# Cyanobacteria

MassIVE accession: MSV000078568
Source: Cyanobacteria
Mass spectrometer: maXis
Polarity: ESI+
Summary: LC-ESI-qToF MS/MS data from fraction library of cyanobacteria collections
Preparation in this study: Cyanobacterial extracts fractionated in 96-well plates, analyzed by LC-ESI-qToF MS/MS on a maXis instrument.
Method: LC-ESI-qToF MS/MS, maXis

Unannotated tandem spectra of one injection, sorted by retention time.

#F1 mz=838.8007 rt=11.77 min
130.0473;67, 159.0383;116, 163.0756;69, 165.1337;72, 227.0597;999, 253.2128;70, 266.0909;101, 295.0789;176, 310.3857;66, 322.0142;90, 325.0507;72, 327.1718;89, 363.0995;188, 365.1034;66, 365.2324;69, 373.3965;72, 431.1162;170, 494.7951;66, 499.1260;118, 499.1587;155, 523.7253;109, 538.1787;92, 567.1622;252, 568.1824;66, 635.1879;179, 703.2094;283, 705.2220;69, 705.6329;78, 771.1984;112, 771.2380;119, 772.2215;110, 775.8164;84, 777.5363;70, 793.9592;81, 835.9987;125, 836.9777;72.

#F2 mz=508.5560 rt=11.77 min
133.1624;390, 159.0406;681, 171.1690;345, 184.9916;436, 207.0867;463, 219.1346;481, 226.2346;418, 227.0648;445, 259.2354;345, 261.2491;336, 289.2751;390, 305.1247;390, 373.3350;318, 383.2822;327, 425.3795;354, 437.4497;381, 438.3455;381, 438.4559;318, 439.0502;327, 443.0932;399, 466.7261;563, 469.5554;999, 480.7312;372, 492.7859;291, 505.5698;509, 505.7588;754, 506.7765;672, 506.7960;554, 506.8892;472.

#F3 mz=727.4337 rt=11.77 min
159.0437;73, 178.1939;97, 184.9807;69, 227.0603;144, 228.0708;81, 257.0891;99, 288.1893;69, 318.0587;97, 342.2604;71, 353.0208;96, 356.0720;92, 363.0822;82, 386.4065;69, 429.4630;99, 435.1088;71, 435.4369;71, 468.0331;101, 473.3542;75, 512.8002;71, 538.1811;99, 557.3017;94, 657.7154;79, 660.7944;77, 685.7665;999, 686.7751;336, 687.7750;71, 688.7701;86, 701.9676;71, 723.8239;79, 723.8882;81, 723.9257;71, 725.3917;77, 725.6998;69, 725.7964;75, 725.8342;82, 725.8821;103.

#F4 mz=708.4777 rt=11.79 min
135.0693;90, 140.9768;110, 147.1847;92, 159.0387;153, 165.0935;79, 165.1442;81, 227.0597;227, 235.2064;94, 243.0435;86, 271.2804;92, 301.3156;85, 327.3056;83, 335.3464;83, 363.1081;121, 402.1272;218, 402.1552;101, 415.4011;79, 431.1284;157, 439.4169;191, 440.4175;151, 490.7858;104, 495.5052;999, 496.5057;315, 538.1773;79, 551.5916;446, 552.6002;158, 607.6840;184, 608.6832;113, 609.6884;92, 663.7755;461, 664.7780;277, 676.8430;79, 705.8221;113, 705.8666;94, 705.9499;85, 706.8158;90.

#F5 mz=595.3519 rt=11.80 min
74.9323;251, 159.0433;257, 200.1952;282, 208.0565;282, 227.0604;999, 255.0030;215, 257.0353;233, 284.9511;257, 295.0811;331, 327.0355;313, 363.0983;386, 375.3814;221, 380.3304;343, 389.0404;227, 390.0551;276, 431.1231;239, 441.3105;270, 459.1782;233, 469.4563;233, 479.0286;313, 481.7339;227, 492.7812;239, 492.8109;435, 493.7969;368, 495.8087;264, 507.8047;245, 509.5161;245, 525.5513;711, 532.7507;245, 552.8188;245, 591.9350;227, 592.6638;294, 593.5807;233, 593.6155;539, 593.6502;251, 593.7449;239.

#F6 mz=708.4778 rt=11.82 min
192.2313;32, 198.0769;27, 227.0654;75, 231.1964;28, 261.0757;29, 266.0951;31, 301.3133;44, 301.3502;27, 363.1027;45, 369.3491;28, 383.3312;41, 389.7012;41, 411.4462;28, 439.4148;170, 440.4148;56, 441.4215;33, 454.5399;28, 491.0547;27, 495.5068;999, 496.5104;451, 497.5137;51, 505.2730;35, 551.5955;437, 552.5938;153, 553.6094;41, 607.6838;236, 608.6907;97, 609.6976;28, 639.7182;39, 663.7764;734, 664.7804;396, 665.7820;77, 666.7952;81, 705.8558;32, 706.8027;38, 706.8196;31.

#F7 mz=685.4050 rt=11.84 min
664.7812;298, 683.7627;999.

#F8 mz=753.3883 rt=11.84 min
94.1088;182, 95.1125;67, 160.0441;61, 198.0766;77, 199.0556;62, 208.9443;79, 218.2631;83, 227.0600;212, 241.2745;71, 256.2597;82, 304.1878;62, 309.0157;70, 331.0142;67, 390.0346;74, 418.4773;62, 419.9529;77, 423.4646;64, 424.4812;74, 441.4978;62, 495.7810;70, 497.5646;65, 568.6995;68, 586.9988;70, 617.8096;70, 636.1621;74, 664.7691;62, 683.7632;106, 685.7665;999, 686.7692;438, 687.7734;91, 709.7936;65, 710.7263;85, 711.7196;91, 749.8599;99, 750.1913;67, 751.8618;67.

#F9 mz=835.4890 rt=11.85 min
127.9062;62, 158.0657;59, 159.0404;88, 165.0977;63, 171.1825;62, 173.1627;999, 174.1634;119, 175.2096;62, 176.1692;59, 177.1297;61, 219.0314;50, 227.0622;528, 228.0594;89, 255.0629;54, 271.0995;53, 363.1072;141, 363.3665;58, 429.4834;61, 431.1249;217, 433.1382;52, 458.0432;65, 532.6208;68, 552.8456;52, 561.3788;65, 567.1588;168, 571.6182;57, 576.6076;57, 632.1265;57, 635.1736;123, 660.8299;58, 665.6954;54, 703.2040;195, 750.9112;52, 767.8958;53, 771.2359;84, 832.9980;84.

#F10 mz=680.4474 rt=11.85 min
202.1799;48, 251.1655;53, 266.2375;50, 270.0058;47, 276.0518;48, 295.0734;52, 347.8367;48, 363.0971;62, 363.3474;73, 383.3259;96, 384.3361;74, 431.1435;47, 439.4112;539, 440.4202;68, 441.6693;60, 444.3468;70, 461.1459;53, 495.5053;891, 496.5085;370, 497.5241;47, 543.2729;47, 551.5948;308, 552.5984;175, 553.5981;64, 585.8273;53, 591.2800;51, 595.2319;52, 608.7036;62, 616.1123;49, 663.7739;999, 664.7811;333, 665.7769;166, 666.7714;68, 677.7719;102, 677.8313;95, 678.7964;150.

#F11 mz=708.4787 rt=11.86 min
227.0096;16, 383.2310;20, 439.3071;104, 440.3134;40, 495.3851;429, 496.3879;187, 497.3889;26, 551.4608;216, 552.4662;67, 553.4666;32, 607.5356;115, 608.5422;55, 609.5454;24, 663.6143;999, 663.7130;16, 664.6169;414, 665.6204;91, 666.6253;17, 705.6207;12.

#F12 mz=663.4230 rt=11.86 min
159.0039;130, 210.2277;44, 227.0034;151, 252.9390;51, 295.0170;63, 307.1938;59, 311.3630;57, 363.0134;196, 363.2610;48, 380.0121;48, 383.2334;225, 384.2402;126, 385.2686;57, 417.1999;55, 419.0478;46, 429.0616;45, 439.3052;583, 439.3688;51, 440.1912;48, 440.3132;163, 494.3494;51, 495.3824;999, 496.2192;50, 496.3918;440, 497.4020;89, 498.3765;64, 526.4319;51, 551.4568;165, 552.4630;65, 593.0302;55, 595.4534;54, 597.4398;45, 607.3231;56, 607.5325;173, 608.5328;155, 660.9816;50.

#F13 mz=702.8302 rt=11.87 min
111.0693;86, 159.0000;367, 226.9225;93, 227.0064;841, 227.2525;91, 229.0173;110, 252.2367;84, 263.1870;80, 266.0300;80, 315.9601;86, 363.0091;333, 431.0173;999, 431.2744;89, 431.6590;108, 432.0238;148, 434.0568;95, 439.3070;105, 470.0272;82, 495.3838;613, 495.4480;101, 499.0225;261, 551.4636;342, 563.9147;91, 564.4159;88, 567.0305;192, 569.0313;80, 573.3891;91, 607.5359;167, 639.5538;126, 661.5856;88, 663.6130;525, 685.5970;101, 691.1329;99, 699.1626;93, 700.1788;86, 701.1746;80.

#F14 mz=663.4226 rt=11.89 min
106.9793;65, 150.1777;80, 159.0008;125, 159.0250;79, 181.1629;85, 227.0082;108, 227.2228;73, 230.9889;62, 258.0267;77, 281.0711;75, 307.1788;67, 327.1496;66, 346.9403;65, 363.0112;103, 363.2588;73, 383.2307;297, 422.4945;69, 431.0133;125, 439.3100;999, 440.3123;445, 447.3075;62, 495.3837;987, 496.0780;75, 496.3870;455, 497.3892;232, 524.9448;63, 551.4663;297, 552.4732;67, 581.0032;70, 607.5398;428, 608.5377;197, 621.1369;63, 659.7701;63, 660.6652;65, 660.9671;65, 661.6242;102.

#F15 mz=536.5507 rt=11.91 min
102.1422;215, 130.0546;301, 159.0589;197, 198.0683;605, 227.0621;347, 263.2941;254, 266.0908;948, 270.0655;179, 295.0815;251, 296.0908;175, 345.3694;197, 363.1031;243, 402.1308;433, 433.8857;172, 454.0170;376, 472.0266;200, 478.7327;172, 492.7799;276, 494.7677;999, 495.7658;526, 520.8064;175, 533.5950;204, 533.8025;186, 534.5695;279, 534.6044;172, 534.7047;247, 534.8230;476.

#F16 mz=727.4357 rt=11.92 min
685.7686;999, 686.7721;417, 687.7753;122, 688.7770;20.

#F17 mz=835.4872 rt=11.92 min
159.0438;131, 173.1624;869, 174.1656;65, 174.2037;73, 175.2048;136, 176.2133;76, 177.1779;133, 193.2071;70, 227.0605;999, 227.0916;90, 282.0741;70, 295.0835;163, 311.1586;70, 345.3694;79, 363.1010;180, 397.1845;66, 425.3460;90, 431.1244;474, 447.1011;65, 447.5292;68, 455.5426;68, 462.5034;73, 495.4989;66, 499.1432;81, 532.1355;71, 567.1686;231, 568.1522;71, 623.7276;73, 635.1814;100, 685.7720;98, 703.1999;122, 771.2251;85, 771.2497;82, 815.8865;70, 832.0699;90, 833.9677;95.

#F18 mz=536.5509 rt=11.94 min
144.1778;159, 155.1166;150, 218.8647;150, 227.0069;425, 262.9336;150, 263.2048;141, 266.0266;657, 267.0275;153, 267.1952;147, 269.0629;141, 282.3463;304, 287.2228;165, 287.2870;153, 317.2831;259, 329.3264;141, 397.2124;144, 453.8912;162, 454.0158;162, 469.4496;141, 471.9202;153, 473.0385;144, 481.8766;156, 492.6665;183, 494.6507;999, 520.6987;144, 530.0035;162, 533.4287;165, 533.6924;186, 534.4279;262, 534.4743;171, 534.6971;537, 534.9711;256.

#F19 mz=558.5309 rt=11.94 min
159.0036;506, 174.9776;565, 177.1567;869, 184.9314;536, 227.0029;999, 257.1558;666, 269.2033;695, 285.0275;593, 326.9610;536, 330.9323;637, 353.0006;651, 444.9468;506, 473.2896;521, 491.0743;637, 491.3699;565, 495.6504;521, 518.6542;565, 540.5172;579, 555.4542;767, 555.5164;478, 555.6248;593, 556.5964;724.

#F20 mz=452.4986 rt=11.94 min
159.0032;437, 189.1318;462, 209.0847;512, 227.0023;524, 300.9583;562, 368.1989;462, 369.2347;524, 372.2549;537, 386.2836;562, 393.3148;437, 413.3683;999, 414.3752;649, 415.3789;512, 449.3028;425, 449.3833;699, 449.4635;612, 450.4027;375.

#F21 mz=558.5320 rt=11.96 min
133.0691;301, 158.9727;250, 216.1443;262, 226.9500;820, 227.9621;256, 230.9291;269, 248.1893;314, 251.1328;250, 255.8130;250, 256.9954;467, 264.1663;269, 265.9550;262, 284.9996;307, 348.6925;256, 352.8945;480, 362.9206;339, 407.8742;282, 420.1324;262, 420.8839;282, 425.9001;275, 426.9153;314, 475.3132;384, 515.2631;262, 516.5159;999, 517.5016;288, 525.5651;288, 554.3290;250, 555.3286;320, 555.4027;282, 555.5712;500, 555.8249;288, 556.3531;512, 556.3928;256, 556.8530;262.

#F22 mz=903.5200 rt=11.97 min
158.9640;288, 226.9527;999, 227.9550;231, 243.0816;103, 265.9485;103, 265.9721;139, 362.9249;257, 430.9120;101, 460.2233;162, 462.2328;141, 492.2500;261, 493.2587;225, 495.9617;132, 498.9109;130, 499.9366;109, 505.2175;122, 519.2350;259, 520.2450;385, 522.2396;141, 535.8586;130, 548.2789;158, 566.8904;183, 591.2454;120, 595.2885;124, 606.2877;214, 607.3000;172, 634.8759;189, 702.8698;425, 770.8500;332, 774.4993;103, 809.0632;111, 825.5126;126, 838.8570;109, 885.5619;122, 886.5530;145, 901.5295;181.

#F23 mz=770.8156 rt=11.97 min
108.0827;72, 109.0765;103, 146.1118;72, 158.9644;466, 174.9463;90, 195.0944;72, 215.0279;76, 226.9522;999, 249.1402;74, 267.0402;79, 287.2148;72, 294.9432;72, 329.2404;77, 353.0881;92, 362.9280;234, 364.9443;76, 387.3223;94, 390.9226;112, 430.9159;409, 431.9471;79, 437.2539;90, 438.2617;79, 441.2584;106, 441.7686;104, 447.1395;76, 498.9069;239, 499.9100;79, 501.9635;77, 563.8541;76, 566.8860;178, 567.8974;103, 575.8412;83, 634.8878;412, 699.4412;83, 740.9824;103, 758.4647;74.

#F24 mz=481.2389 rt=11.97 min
113.1380;616, 158.9668;630, 198.0103;493, 201.0763;438, 219.0980;630, 228.2567;548, 240.2765;520, 242.9247;630, 256.2622;589, 257.2666;630, 273.0746;630, 284.2929;602, 307.1884;479, 345.8255;657, 348.3507;630, 394.2075;506, 406.1878;575, 407.2755;479, 436.9626;479, 441.3011;999, 442.3000;589, 443.3052;561, 445.2476;534, 462.4874;479, 463.8024;548, 465.8148;534, 466.2918;548, 478.4806;479, 478.5100;767, 478.5240;438, 479.0348;493, 479.2265;575, 479.2701;684, 479.3911;452, 479.4923;548, 479.5228;548.

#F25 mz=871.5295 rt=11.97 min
130.9903;82, 158.9644;156, 200.9460;90, 211.1696;82, 213.0770;92, 226.9539;999, 256.9730;97, 319.2274;138, 322.2608;80, 362.9286;181, 385.2764;101, 430.9117;321, 465.2394;93, 495.8509;95, 498.9053;177, 533.2621;271, 534.2582;88, 542.3097;101, 566.8904;255, 591.4196;86, 592.2706;405, 593.2737;483, 594.2844;405, 595.2984;82, 615.5080;121, 619.4894;90, 634.8734;92, 664.8346;80, 664.8774;90, 685.4320;134, 758.8649;86, 807.5071;80, 838.8156;113, 867.7375;132, 868.6848;156, 869.7565;173.

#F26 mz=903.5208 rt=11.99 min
158.9613;306, 226.9528;999, 242.9270;138, 294.9365;201, 362.9293;492, 429.1909;128, 429.2363;126, 430.9154;601, 461.2354;133, 469.9281;145, 488.8934;138, 492.2462;160, 498.9014;213, 505.2108;247, 520.2413;172, 521.2518;187, 534.2731;124, 548.2806;148, 566.8873;453, 567.8922;167, 606.2704;160, 607.2965;138, 630.8933;126, 634.8799;553, 664.3316;133, 673.8744;128, 702.8646;470, 770.8539;897, 771.8542;230, 772.8340;162, 825.5156;175, 838.8510;475, 858.5552;136, 885.5673;141, 901.5616;201, 901.7875;179.

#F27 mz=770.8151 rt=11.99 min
60.0249;77, 108.0814;79, 158.9653;299, 215.1323;72, 226.8928;90, 226.9510;999, 228.9549;152, 263.1183;81, 265.9693;208, 292.9596;72, 294.9336;75, 298.9171;83, 337.0934;75, 354.8956;75, 357.1451;149, 357.8375;97, 362.9309;272, 363.9207;79, 401.9456;72, 430.9108;428, 431.9260;88, 458.9315;73, 498.9031;448, 499.9023;84, 523.3436;84, 542.5164;75, 559.9835;73, 566.8873;169, 570.2220;110, 593.0596;73, 634.8828;143, 701.3943;83, 702.8715;127, 725.5391;73, 729.0226;73, 767.5211;83.

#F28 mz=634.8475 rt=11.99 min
101.0659;63, 158.9659;396, 161.1376;85, 165.0928;66, 180.0847;90, 226.9511;999, 266.2755;68, 268.3255;90, 273.0112;90, 283.2709;71, 285.1364;68, 293.1709;90, 294.9398;132, 298.0162;73, 325.3182;63, 331.0185;66, 353.0720;87, 359.7602;78, 362.9267;728, 363.9303;68, 377.1921;71, 430.9170;952, 492.4734;94, 492.5563;75, 497.2773;76, 499.9097;102, 510.5622;80, 567.8955;70, 569.3241;78, 570.3148;104, 571.3442;75, 591.3353;83, 598.4081;83, 601.5965;78, 632.2789;85, 632.4526;127.

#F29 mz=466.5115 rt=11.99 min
129.9878;940, 157.0532;372, 158.9647;274, 214.2457;451, 242.2543;509, 255.2840;451, 265.9648;382, 288.1557;353, 294.9438;304, 315.1500;343, 331.1815;353, 333.9508;421, 362.9269;392, 377.1341;353, 378.2752;480, 384.2015;441, 401.9499;362, 402.0852;421, 409.7844;382, 449.4852;402, 463.2352;323, 463.3005;637, 463.7850;333, 464.2987;999, 464.5153;892.

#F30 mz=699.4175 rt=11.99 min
158.9656;425, 203.9205;92, 205.0789;66, 226.9506;659, 227.9523;71, 269.9941;77, 281.1678;80, 283.2541;73, 303.2028;83, 311.2935;71, 312.2980;71, 321.2422;100, 362.9268;269, 398.8352;87, 416.3577;70, 430.9170;999, 455.2380;71, 463.2095;77, 498.9092;201, 514.6877;75, 532.1451;68, 533.2430;68, 566.8984;128, 572.2437;77, 592.8076;70, 634.4126;75, 634.8589;80, 639.4155;71, 664.4577;123, 696.3607;70, 696.5157;126, 696.7889;87, 697.4138;148, 697.5583;83, 697.6227;109, 697.6662;88.

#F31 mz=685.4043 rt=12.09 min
171.0683;88, 176.0765;94, 226.9507;115, 243.1871;102, 257.1280;75, 263.1243;88, 311.2888;75, 333.9538;66, 336.1105;73, 362.9240;152, 380.1271;119, 385.1923;88, 387.1518;164, 401.3145;68, 412.8675;94, 419.2779;66, 420.2117;86, 430.9023;83, 431.3369;66, 432.9257;68, 461.0650;85, 479.1193;68, 491.2232;70, 541.0329;115, 554.3776;90, 588.4724;105, 599.9805;83, 622.3774;68, 638.5590;88, 653.3701;70, 653.9756;75, 681.6661;92, 682.4406;68, 683.4321;999, 683.5884;158, 683.8139;83.

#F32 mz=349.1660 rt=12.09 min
113.1056;796, 163.0733;666, 213.0119;579, 221.9934;579, 247.8995;825, 278.2148;608, 304.9097;594, 335.9098;579, 347.1016;724, 347.1682;999, 347.2108;941, 347.2557;999.

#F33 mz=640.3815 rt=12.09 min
108.0828;315, 122.0957;263, 150.1295;240, 158.9610;607, 160.1106;257, 182.1200;245, 199.0918;263, 226.9501;999, 261.1360;269, 262.0922;251, 269.3105;240, 283.2620;251, 292.9659;240, 294.9519;228, 296.3344;245, 297.3220;263, 311.2882;251, 333.9538;269, 361.9713;298, 392.1255;234, 401.9647;263, 414.3409;298, 508.1378;245, 520.5734;391, 532.5988;274, 541.2181;251, 570.3220;304, 573.1570;263, 575.3767;228, 576.0435;280, 595.3678;286, 637.3853;409, 637.4982;240, 637.9606;228, 638.3879;292, 638.5935;245.

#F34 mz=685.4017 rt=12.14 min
158.9632;152, 163.1216;86, 209.0393;69, 214.1113;67, 216.0934;76, 216.9192;69, 217.0746;79, 221.1106;65, 223.1514;74, 259.0913;97, 265.9666;150, 311.9282;69, 320.8564;64, 325.0699;64, 343.0349;67, 359.1934;69, 362.9223;74, 379.9098;65, 391.9167;92, 401.3026;71, 429.0994;64, 429.2890;64, 430.9075;78, 447.8991;79, 470.5235;65, 494.5947;64, 496.2826;78, 523.6066;69, 575.5515;69, 577.8936;71, 613.3388;69, 619.4067;92, 644.5327;88, 650.4277;85, 667.8416;86, 683.4379;999.

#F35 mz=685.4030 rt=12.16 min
130.0175;87, 158.9978;85, 171.1033;74, 198.0222;87, 227.0117;136, 228.0115;98, 245.1636;81, 266.0248;145, 281.1766;83, 307.2590;75, 343.2188;79, 377.2955;89, 411.2836;75, 414.9774;85, 431.0291;96, 431.3804;90, 479.2146;74, 500.0426;81, 523.7252;132, 525.5672;75, 553.0839;75, 555.0331;75, 556.9340;83, 614.4843;100, 617.4683;79, 618.5272;83, 619.9736;75, 621.6897;79, 635.0370;79, 649.6823;87, 667.7980;96, 669.6872;96, 681.5769;81, 682.7779;77, 683.5934;999, 683.7925;75.

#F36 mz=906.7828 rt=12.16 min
91.0015;108, 130.0198;79, 159.0016;130, 227.0051;999, 246.1713;74, 266.0222;120, 295.0108;136, 296.0170;136, 363.0098;308, 431.0147;115, 474.3423;88, 499.0195;165, 506.3429;74, 520.3779;77, 543.8677;84, 563.3268;74, 567.0226;128, 579.3990;74, 580.4584;89, 610.3613;98, 621.5160;83, 629.5462;74, 635.0221;249, 636.0205;74, 639.3079;81, 674.0438;116, 694.1008;79, 703.0317;168, 734.5831;94, 758.0853;91, 767.0229;83, 771.0474;189, 843.1127;83, 903.7676;219, 903.9216;131, 904.7762;123.

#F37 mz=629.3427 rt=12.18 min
79.0401;127, 94.0418;129, 108.1093;107, 109.1097;107, 159.0014;107, 177.1468;115, 183.1633;149, 185.9333;124, 195.1890;110, 201.1518;107, 227.0043;424, 295.0060;193, 327.0258;107, 353.1837;146, 353.3206;117, 354.1345;107, 356.2541;124, 363.0093;724, 422.9812;180, 431.0163;507, 497.0818;110, 499.0184;999, 500.0095;136, 529.9381;122, 542.0766;117, 565.4209;124, 567.0096;227, 627.4783;290, 627.5144;227, 627.5844;173, 627.6838;200, 629.3356;161.

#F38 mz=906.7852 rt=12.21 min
158.9624;254, 170.1138;78, 195.1012;89, 199.1418;91, 222.1500;82, 226.9512;999, 228.9560;82, 294.9364;251, 353.1002;78, 362.9279;213, 365.1657;80, 430.9160;158, 447.9105;82, 462.3081;80, 498.9000;165, 499.8969;82, 520.2744;95, 522.2626;80, 539.2643;85, 566.3050;108, 566.8915;160, 592.2960;82, 627.2500;135, 634.8764;292, 635.8915;106, 636.8993;97, 702.8631;405, 741.1009;84, 770.8469;156, 771.4702;93, 772.8561;82, 838.8367;122, 903.5021;97, 903.5667;247, 903.6992;91, 904.5641;131.

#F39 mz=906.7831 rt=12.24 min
155.9647;99, 158.9640;193, 161.1321;108, 194.0909;93, 210.0389;85, 216.9279;128, 223.0889;87, 226.9500;999, 265.9541;110, 294.9382;176, 362.9277;564, 372.8281;89, 430.9156;174, 440.2153;106, 495.5731;172, 506.2370;87, 518.2959;97, 540.2252;87, 541.2473;133, 547.3143;99, 566.8971;170, 598.8204;91, 629.2280;91, 634.8745;203, 635.2734;89, 635.8821;133, 637.5681;128, 661.2927;100, 702.8638;193, 703.8486;153, 770.8446;315, 838.8349;110, 843.4976;87, 903.5713;274, 904.5714;139, 905.1285;91.

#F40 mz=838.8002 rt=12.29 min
129.9840;91, 158.9621;308, 200.9514;83, 226.9515;999, 294.9331;248, 355.2344;93, 362.9242;290, 380.1989;101, 396.2807;85, 401.2288;87, 420.8177;97, 430.9121;336, 430.9690;95, 432.9110;81, 434.2621;83, 466.5256;151, 498.8933;135, 523.4650;87, 528.8683;113, 537.9208;131, 566.8895;191, 572.4063;89, 602.5006;83, 634.8737;332, 669.1814;101, 702.8606;346, 704.8660;141, 744.1909;91, 770.8414;201, 771.4749;191, 772.4864;139, 774.4912;99, 818.4853;83, 826.9114;105, 835.5563;131, 836.0500;99.
